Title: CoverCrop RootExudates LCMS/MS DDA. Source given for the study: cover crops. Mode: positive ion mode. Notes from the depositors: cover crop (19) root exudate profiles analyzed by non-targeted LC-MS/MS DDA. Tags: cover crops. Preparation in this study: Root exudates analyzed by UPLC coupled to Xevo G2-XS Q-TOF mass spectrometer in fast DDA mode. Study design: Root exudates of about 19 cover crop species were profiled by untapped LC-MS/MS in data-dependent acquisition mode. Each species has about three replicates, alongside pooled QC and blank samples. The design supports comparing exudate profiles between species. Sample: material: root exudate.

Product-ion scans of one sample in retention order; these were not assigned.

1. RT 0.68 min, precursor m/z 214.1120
85.030 [1000]
114.055 [621]
72.044 [495]
132.064 [454]
83.085 [398]
132.072 [217]
55.056 [180]
132.056 [95]
124.113 [85]
98.103 [78]
110.098 [72]
72.050 [70]
84.048 [66]
96.041 [56]
115.036 [53]
81.066 [52]
86.060 [51]
79.054 [44]

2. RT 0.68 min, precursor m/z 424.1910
244.152 [1000]
406.205 [652]
244.167 [275]
407.208 [221]
144.062 [165]
286.185 [102]
221.991 [97]
226.140 [83]
245.153 [76]
174.086 [74]
243.078 [74]
84.042 [65]
92.050 [65]
112.109 [61]
239.113 [59]
283.037 [59]
407.227 [59]
275.879 [56]

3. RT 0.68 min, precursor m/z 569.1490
419.118 [1000]
314.098 [542]
261.075 [445]
144.086 [361]
257.065 [347]
152.049 [333]
269.959 [333]
327.034 [306]
432.985 [292]
109.025 [278]
311.087 [278]
526.180 [278]
213.069 [264]
294.954 [264]
250.072 [250]
288.036 [250]
492.186 [250]

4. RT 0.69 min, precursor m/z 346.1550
214.143 [1000]
132.069 [140]
215.145 [140]
299.100 [101]
185.041 [93]
224.109 [88]
212.984 [73]
178.055 [72]
112.119 [68]
57.033 [66]
268.126 [66]
296.341 [66]
216.879 [65]
156.076 [62]
175.129 [62]
289.126 [50]
111.058 [48]
133.061 [37]

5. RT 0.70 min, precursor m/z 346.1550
214.145 [1000]
132.066 [161]
114.052 [111]
179.121 [96]
215.145 [92]
132.074 [86]
214.062 [57]
83.062 [56]
96.044 [56]
215.164 [54]
70.033 [51]
112.077 [47]
184.098 [45]
154.129 [44]
192.049 [44]
77.046 [42]
210.937 [42]
188.014 [41]

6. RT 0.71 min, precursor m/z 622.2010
255.049 [1000]
97.030 [555]
115.042 [366]
229.072 [356]
97.036 [194]
211.060 [187]
287.078 [132]
305.090 [122]
273.062 [121]
323.092 [120]
269.073 [109]
131.038 [95]
133.049 [81]
269.058 [80]
85.031 [76]
323.105 [76]
191.068 [73]
141.018 [72]

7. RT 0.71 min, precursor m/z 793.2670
211.072 [1000]
247.096 [961]
229.083 [289]
379.139 [266]
163.058 [212]
643.208 [199]
775.287 [180]
259.000 [176]
133.064 [170]
162.079 [167]
475.171 [163]
322.134 [151]
397.152 [147]
189.054 [141]
343.103 [135]
265.119 [132]
775.262 [131]
361.134 [120]

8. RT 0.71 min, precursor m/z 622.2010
255.053 [1000]
211.062 [431]
115.044 [261]
305.082 [230]
323.095 [229]
269.067 [224]
97.026 [217]
229.073 [211]
255.037 [203]
273.058 [190]
191.060 [170]
97.035 [145]
305.091 [140]
265.090 [124]
173.049 [117]
273.073 [111]
133.048 [104]
199.068 [104]

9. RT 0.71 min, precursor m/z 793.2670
211.074 [1000]
775.254 [238]
229.073 [174]
265.108 [146]
643.214 [123]
247.081 [113]
379.138 [113]
463.169 [110]
529.192 [107]
247.095 [99]
625.203 [99]
265.098 [94]
337.118 [88]
612.216 [86]
150.062 [78]
529.209 [72]
289.095 [64]
361.115 [64]

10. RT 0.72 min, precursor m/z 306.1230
84.082 [1000]
144.099 [529]
101.033 [150]
100.117 [107]
201.005 [107]
246.134 [89]
252.123 [89]
288.141 [89]
97.026 [84]
124.081 [82]
85.033 [75]
85.081 [75]
114.060 [75]
178.017 [75]
121.038 [73]
202.980 [70]
234.189 [68]
81.036 [64]

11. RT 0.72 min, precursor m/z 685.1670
685.172 [1000]
452.114 [69]
495.147 [67]
214.158 [64]
668.280 [49]
534.947 [48]
324.141 [39]
215.066 [36]
383.138 [33]
421.169 [32]
115.042 [31]
464.148 [31]
497.850 [31]
340.137 [29]
232.156 [29]
667.257 [28]
287.031 [27]
397.002 [27]

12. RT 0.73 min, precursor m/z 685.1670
685.173 [1000]
668.285 [211]
435.112 [67]
126.961 [50]
590.121 [47]
346.177 [45]
338.092 [43]
550.291 [41]
163.069 [39]
292.928 [39]
320.124 [37]
394.028 [37]
430.082 [37]
480.862 [37]
641.170 [37]
289.000 [35]
474.169 [35]
522.018 [35]

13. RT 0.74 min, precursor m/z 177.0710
136.060 [1000]
136.069 [792]
162.074 [476]
132.089 [407]
84.082 [393]
95.059 [382]
132.077 [345]
95.065 [329]
136.049 [310]
106.061 [303]
161.070 [262]
149.028 [200]
118.038 [179]
81.050 [172]
118.068 [172]
134.096 [172]
161.058 [152]
84.959 [138]

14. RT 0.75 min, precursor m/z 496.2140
478.228 [1000]
214.139 [677]
214.150 [559]
232.157 [359]
479.240 [292]
232.146 [280]
346.186 [228]
479.221 [151]
215.140 [113]
364.195 [103]
157.062 [95]
112.090 [77]
478.380 [64]
318.128 [62]
322.008 [62]
172.065 [59]
259.018 [59]
196.128 [56]

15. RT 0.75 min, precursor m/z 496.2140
214.147 [1000]
478.234 [735]
214.138 [408]
232.154 [224]
479.233 [204]
215.146 [111]
253.012 [69]
343.064 [66]
175.076 [61]
184.959 [61]
223.085 [54]
442.827 [54]
139.064 [52]
133.029 [51]
317.095 [51]
436.977 [51]
97.036 [49]
157.009 [46]

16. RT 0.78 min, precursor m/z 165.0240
121.094 [1000]
120.079 [734]
121.084 [655]
77.041 [299]
91.053 [282]
77.035 [207]
106.063 [172]
95.048 [119]
136.053 [113]
136.080 [93]
121.054 [85]
107.055 [79]
80.057 [76]
79.056 [68]
105.026 [65]
107.047 [62]
71.051 [59]
107.060 [59]

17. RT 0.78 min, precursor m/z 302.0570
122.023 [1000]
94.031 [265]
94.024 [144]
140.031 [89]
123.027 [69]
95.036 [62]
140.040 [57]
184.100 [33]
207.060 [32]
139.057 [24]
196.050 [22]
272.167 [21]

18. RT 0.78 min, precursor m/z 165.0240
121.091 [1000]
120.082 [363]
77.037 [239]
95.050 [166]
106.063 [111]
119.047 [61]
107.050 [52]
134.048 [51]
79.054 [51]
149.051 [46]
92.056 [43]
151.055 [43]
163.028 [43]
79.060 [41]
80.053 [39]
137.111 [39]
91.061 [36]
97.079 [35]

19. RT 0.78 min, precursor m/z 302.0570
122.025 [1000]
94.030 [369]
140.035 [105]
123.028 [31]
123.034 [31]
112.044 [21]

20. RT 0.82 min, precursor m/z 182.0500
91.055 [1000]
119.049 [402]
123.044 [208]
95.049 [195]
77.039 [87]
97.969 [86]
136.075 [77]
92.064 [43]
95.057 [39]
107.054 [39]
107.046 [37]
136.081 [28]
124.048 [27]
65.040 [22]
137.080 [22]
120.055 [22]
84.081 [22]
96.052 [21]

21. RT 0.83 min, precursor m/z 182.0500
91.055 [1000]
119.050 [345]
95.050 [262]
123.044 [120]
136.078 [115]
107.051 [91]
77.041 [85]
123.051 [48]
97.972 [40]
120.054 [31]
92.055 [29]
118.066 [28]
117.056 [27]
136.045 [23]
94.041 [22]

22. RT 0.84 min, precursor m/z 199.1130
136.112 [1000]
84.086 [259]
136.121 [209]
116.976 [179]
91.052 [161]
134.090 [151]
70.071 [148]
94.064 [130]
108.083 [115]
79.062 [108]
84.079 [108]
153.141 [100]
137.121 [96]
103.057 [85]
122.041 [79]
153.075 [72]
72.992 [67]
85.083 [67]

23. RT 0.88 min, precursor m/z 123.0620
82.054 [1000]
81.043 [752]
81.050 [377]
108.076 [296]
107.062 [264]
83.054 [60]
80.052 [51]
79.054 [38]
95.062 [36]
81.101 [34]

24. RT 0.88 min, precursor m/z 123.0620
81.045 [1000]
82.056 [727]
82.049 [293]
107.069 [101]
80.053 [99]
95.061 [95]
65.043 [87]
108.065 [84]
107.052 [46]
52.947 [40]
121.071 [36]
93.057 [34]

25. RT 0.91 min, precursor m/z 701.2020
326.043 [1000]
376.038 [812]
380.008 [812]
576.843 [781]
683.030 [750]
452.990 [656]
472.998 [625]
247.085 [562]
683.179 [562]

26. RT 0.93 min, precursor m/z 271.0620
121.041 [1000]
253.081 [485]
235.080 [436]
235.068 [358]
253.094 [141]
69.031 [131]
253.186 [114]
153.085 [98]
147.084 [79]
154.096 [73]
187.038 [70]
135.050 [68]
139.048 [68]
225.911 [68]
253.169 [68]
142.118 [65]
236.078 [65]
254.095 [65]

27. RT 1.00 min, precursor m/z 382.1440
152.045 [1000]
152.057 [613]
186.111 [459]
214.149 [355]
232.116 [321]
186.120 [306]
232.162 [183]
204.131 [159]
191.174 [123]
257.916 [115]
108.062 [112]
108.057 [110]
100.118 [84]
232.135 [76]
246.080 [76]
337.058 [68]
265.876 [63]
153.051 [60]

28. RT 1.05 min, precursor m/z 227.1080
135.093 [1000]
149.107 [575]
149.115 [239]
179.117 [234]
163.123 [233]
209.131 [183]
136.104 [167]
163.116 [162]
118.067 [135]
97.068 [132]
201.093 [132]
71.076 [127]
100.939 [113]
137.062 [110]
191.120 [102]
92.056 [99]
149.079 [96]
185.063 [90]

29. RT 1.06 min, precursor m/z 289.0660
127.039 [1000]
244.096 [140]
128.041 [127]
148.112 [88]
146.032 [76]
197.000 [76]
222.116 [76]
254.108 [76]
272.151 [70]
97.030 [67]
220.882 [67]
81.072 [64]
202.064 [64]
96.046 [61]
110.093 [61]
123.040 [61]
136.081 [61]
149.067 [61]

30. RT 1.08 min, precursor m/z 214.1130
85.031 [1000]
114.054 [921]
132.067 [748]
72.044 [539]
83.089 [291]
83.083 [263]
55.053 [200]
72.048 [175]
110.101 [139]
115.040 [94]
172.108 [91]
133.071 [85]
84.045 [74]
124.118 [66]
69.034 [59]
102.054 [52]
126.095 [51]
97.035 [48]
